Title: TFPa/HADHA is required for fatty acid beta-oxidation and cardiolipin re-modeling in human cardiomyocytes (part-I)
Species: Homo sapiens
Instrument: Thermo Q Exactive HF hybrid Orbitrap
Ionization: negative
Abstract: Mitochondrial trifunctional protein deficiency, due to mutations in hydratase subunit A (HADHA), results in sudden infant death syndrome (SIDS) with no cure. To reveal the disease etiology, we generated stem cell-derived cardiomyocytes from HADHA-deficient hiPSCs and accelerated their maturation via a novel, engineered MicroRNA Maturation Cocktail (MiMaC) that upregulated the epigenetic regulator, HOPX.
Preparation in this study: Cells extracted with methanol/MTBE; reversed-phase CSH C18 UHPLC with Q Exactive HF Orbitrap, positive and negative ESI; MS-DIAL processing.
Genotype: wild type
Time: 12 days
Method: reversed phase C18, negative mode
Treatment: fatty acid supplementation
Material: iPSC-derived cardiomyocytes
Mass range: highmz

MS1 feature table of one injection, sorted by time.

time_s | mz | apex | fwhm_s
746 | 1605.2194 | 1.4e4 | 6
746 | 1446.5345 | 1.4e4 | 5
746 | 1799.4981 | 1.4e4 | 1
746 | 1266.2501 | 1.4e4 | 2
746 | 1568.5769 | 1.3e4 | 2
746 | 1513.5394 | 1.3e4 | 6
746 | 1283.3459 | 1.3e4 | 3
746 | 1546.6145 | 1.3e4 | 3
746 | 1698.8463 | 2.1e4 | 8
746 | 1425.4403 | 1.9e4 | 4
746 | 1549.2300 | 1.4e4 | 2
746 | 1357.3754 | 1.3e4 | 3
747 | 1490.5946 | 2.6e4 | 5
747 | 1536.2969 | 1.4e4 | 4
747 | 1799.4962 | 1.3e4 | 7
747 | 1286.3194 | 6.5e4 | 5
747 | 1355.3924 | 5.9e4 | 5
747 | 1327.3609 | 5.8e4 | 5
747 | 1340.3729 | 4.4e4 | 4
747 | 1314.3496 | 4.4e4 | 6
747 | 1290.3013 | 3.5e4 | 3
747 | 1260.2933 | 3.3e4 | 4
747 | 1304.3178 | 3.1e4 | 4
747 | 1352.4191 | 2.6e4 | 2
747 | 1848.5560 | 2.3e4 | 9
747 | 1324.3879 | 1.7e4 | 3
747 | 1481.5070 | 1.6e4 | 5
747 | 1376.4543 | 1.5e4 | 4
747 | 1983.6659 | 1.5e4 | 7
747 | 1292.3046 | 1.4e4 | 2
748 | 1332.3480 | 3.5e4 | 3
748 | 1338.4015 | 2.3e4 | 4
748 | 1502.1984 | 2.3e4 | 4
748 | 1516.6114 | 2.1e4 | 3
748 | 1274.3076 | 2.1e4 | 4
748 | 1740.8951 | 1.9e4 | 6
748 | 1423.4526 | 1.7e4 | 3
748 | 1408.4314 | 1.7e4 | 3
748 | 1469.4994 | 1.4e4 | 7
748 | 1489.1954 | 1.4e4 | 3
748 | 1354.3900 | 6.2e4 | 5
748 | 1300.3355 | 5.5e4 | 4
748 | 1755.9132 | 4.9e4 | 7
748 | 1368.4036 | 4.7e4 | 4
748 | 1315.3530 | 2.9e4 | 6
748 | 1491.5987 | 2.8e4 | 5
748 | 1303.3363 | 2.4e4 | 4
748 | 1318.3321 | 2.3e4 | 4
748 | 1362.2715 | 2.1e4 | 2
748 | 1504.6090 | 2.0e4 | 6
748 | 1519.6254 | 1.9e4 | 8
748 | 1548.2320 | 1.8e4 | 8
748 | 1366.4360 | 1.8e4 | 3
748 | 1463.5660 | 1.6e4 | 4
748 | 1589.6676 | 1.4e4 | 3
749 | 1769.9285 | 4.8e4 | 7
749 | 1754.9102 | 3.9e4 | 6
749 | 1545.2565 | 3.7e4 | 5
749 | 1756.9196 | 3.0e4 | 6
749 | 1316.3534 | 1.9e4 | 5
749 | 1482.5122 | 1.8e4 | 4
749 | 1369.4067 | 4.9e4 | 6
749 | 1301.3409 | 4.2e4 | 4
749 | 1741.8980 | 2.8e4 | 7
749 | 1333.3500 | 2.7e4 | 3
749 | 1532.6413 | 1.9e4 | 6
749 | 1380.4467 | 1.8e4 | 4
749 | 1319.3358 | 1.6e4 | 4
749 | 1240.3359 | 1.5e4 | 4
749 | 1558.6599 | 1.5e4 | 4
749 | 1418.5037 | 1.4e4 | 5
749 | 1505.6106 | 1.4e4 | 7
749 | 1317.3485 | 1.3e4 | 5
749 | 1768.9256 | 3.5e4 | 7
749 | 1346.3652 | 2.8e4 | 4
749 | 1559.6607 | 2.3e4 | 4
749 | 1596.6319 | 1.4e4 | 5
750 | 1770.9342 | 3.2e4 | 7
750 | 1533.6468 | 1.7e4 | 5
750 | 1295.4034 | 5.9e4 | 4
750 | 1396.4387 | 5.1e4 | 5
750 | 1328.3652 | 5.0e4 | 6
750 | 1382.4176 | 3.8e4 | 4
750 | 1374.3941 | 2.7e4 | 4
750 | 1394.4672 | 1.9e4 | 4
750 | 1381.2846 | 2.0e4 | 2
750 | 1361.3809 | 1.5e4 | 4
751 | 1360.3785 | 1.9e4 | 4
751 | 1394.2945 | 3.6e4 | 2
751 | 1380.2820 | 1.8e4 | 2
751 | 1342.3814 | 4.1e4 | 6
751 | 1410.4498 | 3.8e4 | 5
751 | 1388.4123 | 2.9e4 | 4
751 | 1357.3996 | 2.2e4 | 6
751 | 1296.4021 | 2.1e4 | 4
751 | 1537.5655 | 1.5e4 | 4
751 | 1492.5381 | 1.4e4 | 2
752 | 1438.4845 | 4.6e4 | 4
752 | 1424.4674 | 3.6e4 | 4
752 | 1422.4967 | 1.7e4 | 3
752 | 1523.5504 | 1.5e4 | 7
752 | 1561.6756 | 1.3e4 | 8
752 | 1370.4108 | 4.8e4 | 5
752 | 1452.4987 | 3.8e4 | 5
752 | 1398.4415 | 3.7e4 | 7
752 | 1323.4351 | 2.8e4 | 3
752 | 1796.9576 | 2.7e4 | 7
752 | 1375.3968 | 2.3e4 | 4
752 | 1783.9462 | 2.1e4 | 7
752 | 1574.6891 | 1.8e4 | 4
752 | 1403.4252 | 1.5e4 | 4
752 | 1546.6539 | 1.3e4 | 8
752 | 1535.5799 | 1.3e4 | 5
752 | 1408.4856 | 1.3e4 | 4
752 | 1411.4537 | 4.6e4 | 5
752 | 1436.5112 | 1.5e4 | 4
752 | 1493.5364 | 1.3e4 | 4
752 | 1282.3821 | 1.3e4 | 4
752 | 1322.4311 | 7.9e4 | 4
752 | 1384.4256 | 4.5e4 | 5
752 | 1453.5004 | 3.9e4 | 6
752 | 1416.4427 | 2.9e4 | 4
752 | 1402.4247 | 1.9e4 | 3
752 | 1400.4402 | 1.6e4 | 8
752 | 1298.3562 | 1.5e4 | 3
752 | 1324.4285 | 1.4e4 | 4
752 | 1450.5251 | 1.4e4 | 3
752 | 1616.7346 | 1.3e4 | 6
753 | 1466.5148 | 3.2e4 | 5
753 | 1386.4305 | 2.8e4 | 4
753 | 1810.9740 | 2.5e4 | 8
753 | 1430.4595 | 2.2e4 | 5
753 | 1782.9434 | 1.4e4 | 7
753 | 1351.4653 | 5.7e4 | 4
753 | 1480.5316 | 3.8e4 | 5
753 | 1385.4322 | 3.5e4 | 4
753 | 1431.4611 | 2.0e4 | 5
754 | 1464.5424 | 1.5e4 | 5
754 | 1415.4578 | 1.6e4 | 7
754 | 1478.5592 | 1.4e4 | 4
754 | 1413.4626 | 3.2e4 | 5
755 | 1481.5353 | 4.3e4 | 6
755 | 1380.4954 | 2.1e4 | 4
755 | 1429.4752 | 1.7e4 | 6
755 | 1444.4711 | 1.4e4 | 5
755 | 1341.4077 | 1.4e4 | 4
755 | 1494.5453 | 3.4e4 | 6
755 | 1394.5152 | 1.6e4 | 4
755 | 1467.5148 | 2.9e4 | 5
755 | 1340.4026 | 1.6e4 | 2
755 | 1495.5478 | 4.0e4 | 5
755 | 1454.5045 | 3.8e4 | 7
755 | 1426.4710 | 3.5e4 | 6
755 | 1508.5633 | 3.3e4 | 4
755 | 1482.5373 | 3.2e4 | 7
755 | 1414.4601 | 2.6e4 | 5
755 | 1472.5072 | 2.4e4 | 4
755 | 1365.4819 | 2.3e4 | 4
755 | 1458.4896 | 2.3e4 | 4
755 | 1452.4893 | 2.0e4 | 2
755 | 1442.4887 | 1.5e4 | 8
755 | 1445.4730 | 1.5e4 | 4
756 | 1421.5445 | 4.4e4 | 4
756 | 1522.5798 | 3.8e4 | 4
756 | 1537.5969 | 3.3e4 | 5
756 | 1854.0227 | 3.2e4 | 5
756 | 1524.5844 | 3.0e4 | 5
756 | 1500.5362 | 2.4e4 | 4
756 | 1473.5076 | 1.9e4 | 4
756 | 1506.5890 | 1.5e4 | 3
756 | 1484.5312 | 1.5e4 | 8
756 | 1520.5999 | 1.4e4 | 4
756 | 1468.5170 | 3.0e4 | 7
756 | 1455.5097 | 2.9e4 | 4
756 | 1839.0059 | 2.4e4 | 6
756 | 1441.4926 | 2.1e4 | 7
756 | 1579.9812 | 1.4e4 | 30
756 | 1366.4753 | 1.4e4 | 4
757 | 1523.5827 | 4.0e4 | 4
757 | 1496.5512 | 3.3e4 | 5
757 | 1536.5937 | 2.7e4 | 5
757 | 1501.5370 | 1.9e4 | 4
757 | 1514.5538 | 1.8e4 | 4
757 | 1471.5217 | 1.7e4 | 5
757 | 1486.5187 | 1.4e4 | 4
757 | 1382.4522 | 1.4e4 | 4
757 | 1658.7839 | 1.3e4 | 6
757 | 1383.4524 | 1.4e4 | 5
757 | 1515.5535 | 1.6e4 | 4
757 | 1436.5631 | 1.4e4 | 4
758 | 1564.6266 | 3.1e4 | 5
758 | 1853.0200 | 2.0e4 | 6
758 | 1446.5648 | 8.8e4 | 4
758 | 1550.6117 | 2.7e4 | 5
758 | 1510.5659 | 2.7e4 | 6
758 | 1538.5992 | 2.6e4 | 7
758 | 1497.5558 | 2.5e4 | 6
758 | 1580.6419 | 1.9e4 | 7
758 | 1464.5894 | 1.4e4 | 4
759 | 1566.6309 | 2.6e4 | 5
759 | 1552.6144 | 2.4e4 | 6
759 | 1578.6402 | 2.3e4 | 6
759 | 1606.6713 | 2.2e4 | 5
759 | 1592.6582 | 1.7e4 | 5
759 | 1539.5986 | 1.7e4 | 8
759 | 1556.6009 | 1.7e4 | 4
759 | 1542.5837 | 1.5e4 | 4
759 | 1620.6834 | 1.5e4 | 5
759 | 1895.0723 | 1.3e4 | 5
760 | 1502.6276 | 7.5e4 | 3
760 | 1516.6431 | 7.3e4 | 2
760 | 1488.6121 | 4.3e4 | 4
760 | 1621.6870 | 1.4e4 | 5
761 | 1545.6787 | 1.5e4 | 2
